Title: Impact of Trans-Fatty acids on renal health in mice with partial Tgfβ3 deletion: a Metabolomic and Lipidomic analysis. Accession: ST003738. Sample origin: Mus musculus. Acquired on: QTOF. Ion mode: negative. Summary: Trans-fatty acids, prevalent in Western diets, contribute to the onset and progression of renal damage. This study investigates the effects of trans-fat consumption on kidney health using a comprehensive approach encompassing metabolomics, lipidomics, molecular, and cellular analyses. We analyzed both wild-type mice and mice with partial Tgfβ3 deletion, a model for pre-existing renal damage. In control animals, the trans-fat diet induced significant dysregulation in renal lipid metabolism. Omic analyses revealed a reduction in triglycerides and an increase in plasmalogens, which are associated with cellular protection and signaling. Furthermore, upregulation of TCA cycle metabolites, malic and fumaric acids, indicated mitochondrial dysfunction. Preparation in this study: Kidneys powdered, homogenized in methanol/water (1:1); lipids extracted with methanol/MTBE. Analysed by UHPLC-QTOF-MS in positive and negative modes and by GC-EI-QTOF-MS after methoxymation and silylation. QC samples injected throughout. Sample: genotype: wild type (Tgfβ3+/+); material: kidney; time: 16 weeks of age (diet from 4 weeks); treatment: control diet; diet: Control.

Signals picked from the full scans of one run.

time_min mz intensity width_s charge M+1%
13.26 898.559 4.7e3 22 1 56
13.26 739.512 4.2e3 17 1 32
13.28 264.966 6.5e3 255 - -
13.30 125.873 8.4e3 208 - -
13.31 800.544 1.1e4 41 1 48
13.31 738.508 8.3e3 18 - -
13.33 750.582 8.0e3 21 1 24
13.35 874.560 3.0e4 24 1 52
13.35 764.515 4.6e3 16 1 24
13.36 127.870 5.6e3 75 - -
13.40 907.533 4.2e3 19 - -
13.41 808.550 1.7e4 26 - -
13.43 671.399 7.9e3 12 1 39
13.45 582.512 8.9e4 11 1 37
13.45 681.428 2.1e4 12 1 42
13.45 536.505 5.0e3 12 1 43
13.45 599.501 4.5e3 13 1 40
13.45 788.524 4.3e3 37 - -
13.46 809.528 1.8e4 14 1 48
13.55 745.502 1.2e4 19 1 47
13.58 776.545 4.1e4 20 1 46
13.58 883.534 1.8e4 15 1 49
13.60 859.533 1.3e4 17 1 50
13.63 828.095 5.1e3 245 - -
13.63 680.058 4.1e3 258 1 59
13.66 206.973 1.3e4 825 - -
13.66 902.113 7.8e3 97 1 75
13.68 834.565 1.2e4 33 1 54
13.68 908.436 6.4e3 13 1 52
13.70 830.495 1.4e4 12 1 52
13.70 162.983 1.1e4 805 - -
13.70 907.431 4.7e3 14 - -
13.71 762.510 3.0e5 12 1 42
13.71 996.491 6.6e3 17 1 56
13.71 1027.508 6.5e3 17 1 59
13.73 850.564 7.4e5 18 1 53
13.73 918.548 2.9e4 17 1 50
13.73 986.534 5.8e3 15 1 46
13.76 136.984 1.0e4 105 - -
13.80 714.508 4.1e4 16 1 41
13.86 874.483 4.5e3 19 1 49
13.88 806.496 2.6e4 24 1 45
13.88 870.547 1.1e4 33 - -
13.88 884.436 9.9e3 17 1 42
13.90 738.510 4.5e5 16 1 42
13.90 802.563 2.8e5 32 1 44
13.90 1044.932 8.6e3 220 - -
13.90 883.431 7.5e3 18 - -
13.95 804.567 2.9e4 33 1 19
13.95 867.539 8.1e3 20 1 56
13.96 826.563 4.5e5 28 1 46
13.98 871.548 6.9e3 31 1 39
13.98 1003.509 4.1e3 31 1 58
14.00 783.501 1.4e4 32 - -
14.00 895.550 8.8e3 29 - -
14.00 972.490 4.0e3 31 1 56
14.05 894.547 1.6e4 30 - -
14.08 782.498 3.0e4 32 - -
14.10 835.543 8.8e3 19 1 44
14.10 822.565 6.4e3 23 - -
14.13 770.514 5.9e4 14 1 53
14.13 838.500 3.9e3 14 1 47
14.15 843.540 1.5e4 17 1 54
14.16 721.502 1.7e4 21 - -
14.16 118.993 4.7e3 731 - -
14.16 858.562 4.6e3 22 - -
14.23 192.993 7.5e3 238 - -
14.25 722.507 8.6e3 22 1 33
14.26 856.510 1.2e4 11 1 55
14.28 788.526 2.6e5 11 1 44
14.28 746.513 1.7e4 14 - -
14.28 934.451 6.7e3 11 1 44
14.28 933.447 4.9e3 12 - -
14.30 860.579 7.7e3 21 1 54
14.31 876.576 3.7e4 18 1 51
14.31 690.507 6.6e3 14 1 41
14.33 775.597 1.8e4 14 1 51
14.38 149.007 7.9e3 321 - -
14.40 740.524 6.2e4 17 1 41
14.43 909.447 7.1e3 16 - -
14.45 764.526 4.2e5 16 1 43
14.45 832.511 1.9e4 19 1 48
14.45 910.452 9.1e3 17 1 43
14.45 955.510 5.0e3 29 1 58
14.45 900.498 4.5e3 18 1 47
14.48 719.542 4.1e3 29 - -
14.50 778.563 5.6e5 27 1 42
14.50 846.548 2.0e4 29 1 48
14.53 718.539 8.6e3 32 - -
14.53 920.561 4.9e3 33 1 53
14.53 914.534 4.1e3 28 1 51
14.55 852.577 1.0e5 31 1 44
14.55 924.492 6.0e3 34 1 51
14.56 896.562 4.6e3 30 1 52
14.58 828.576 9.7e4 28 1 45
14.58 808.512 6.7e3 41 1 54
14.58 768.539 4.2e3 34 - -
14.61 762.564 4.1e3 32 - -
14.65 869.554 6.2e3 16 - -
14.68 790.538 2.1e4 14 1 46
